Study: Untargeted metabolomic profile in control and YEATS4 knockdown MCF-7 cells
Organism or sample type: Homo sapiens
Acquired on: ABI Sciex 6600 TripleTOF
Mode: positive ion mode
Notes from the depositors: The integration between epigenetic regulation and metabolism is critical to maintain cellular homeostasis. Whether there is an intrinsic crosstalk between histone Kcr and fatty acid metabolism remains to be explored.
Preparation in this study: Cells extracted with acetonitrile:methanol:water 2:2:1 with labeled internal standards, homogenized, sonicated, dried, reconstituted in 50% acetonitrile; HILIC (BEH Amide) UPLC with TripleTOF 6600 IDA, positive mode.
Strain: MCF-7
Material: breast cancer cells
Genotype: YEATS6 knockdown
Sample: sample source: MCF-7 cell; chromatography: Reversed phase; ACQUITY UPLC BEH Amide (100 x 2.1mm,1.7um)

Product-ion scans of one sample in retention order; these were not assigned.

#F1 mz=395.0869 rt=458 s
86.0991/46, 104.1111/132, 125.0052/32, 183.0649/55, 184.0817/999

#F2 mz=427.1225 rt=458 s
72.0822/27, 86.0978/134, 104.1097/33, 184.9732/26, 244.0506/999, 350.0355/217, 368.0517/171, 409.1104/101, 427.1246/41

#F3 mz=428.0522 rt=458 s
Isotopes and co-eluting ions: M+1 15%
136.0658/999, 244.0462/56, 245.0483/59, 348.0820/116, 369.0526/21

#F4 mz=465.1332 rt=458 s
86.1030/73, 104.1111/110, 112.0536/73, 136.0658/999, 138.0780/37, 142.0347/37, 184.0760/73, 208.0427/73, 212.9504/73, 227.1287/73, 245.0505/110, 262.1694/73, 301.9995/146, 342.0359/73, 344.0375/73, 346.0294/183, 348.0820/110, 420.1448/73

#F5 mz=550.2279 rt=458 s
104.1111/333, 177.0381/65, 184.0817/286, 231.0468/27, 243.0504/24, 367.1517/999, 421.1104/82, 475.1177/49

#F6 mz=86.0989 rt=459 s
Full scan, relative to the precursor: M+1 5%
41.0299/32, 42.0352/115, 43.0435/115, 44.0171/40, 46.0302/40, 46.9646/32, 48.0524/32, 49.0601/32, 50.0146/76, 50.9552/32, 54.0330/40, 56.0515/999, 58.0652/76, 58.9909/40, 62.9720/40, 68.9888/40, 70.0645/76, 71.0751/227

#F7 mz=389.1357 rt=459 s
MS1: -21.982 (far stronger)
84.0807/33, 86.0978/83, 104.1111/278, 122.0748/78, 128.0768/32, 130.0887/36, 146.9863/373, 152.0573/224, 206.0609/999, 225.1274/107, 268.0501/25, 273.1593/38

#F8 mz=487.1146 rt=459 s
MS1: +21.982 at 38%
52.9098/26, 72.0822/39, 86.0991/126, 104.1082/677, 146.9846/51, 152.0556/26, 184.0798/143, 206.0609/999, 220.0825/26, 330.0490/26, 354.2921/26, 367.1544/51, 368.9420/39, 369.8360/26, 389.1326/711, 411.1283/26, 428.0138/436

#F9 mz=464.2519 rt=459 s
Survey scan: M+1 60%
73.0471/105, 84.0471/79, 104.1068/79, 126.0586/509, 129.1063/213, 142.0313/131, 147.1192/105, 168.0724/79, 184.0779/329, 204.0926/105, 226.1280/105, 244.1362/168, 261.1691/999, 285.1669/105, 341.0282/105, 343.0269/172, 366.0619/105, 464.2537/382

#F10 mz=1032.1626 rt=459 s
70.0669/203, 134.9533/203, 184.0817/405, 217.1982/203, 219.0288/203, 233.1601/405, 246.9594/203, 361.2112/304, 367.1571/405, 407.9486/203, 438.2594/203, 474.2634/203, 480.8141/203, 492.2681/405, 988.4758/724, 988.8072/623, 1026.1737/999, 1026.4978/304

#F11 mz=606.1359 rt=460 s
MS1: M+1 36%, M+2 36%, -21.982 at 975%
104.1112/22, 184.0761/56, 233.0079/22, 278.0847/22, 296.0965/16, 333.0329/46, 362.0640/27, 367.1681/16, 377.0794/39, 477.0897/264, 506.1248/88, 513.0886/16, 531.1318/16, 549.1016/16, 588.1410/58, 589.1059/22, 604.2931/16, 606.1393/999

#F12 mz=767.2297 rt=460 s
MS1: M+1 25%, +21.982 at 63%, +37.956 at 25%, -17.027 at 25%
184.0780/999
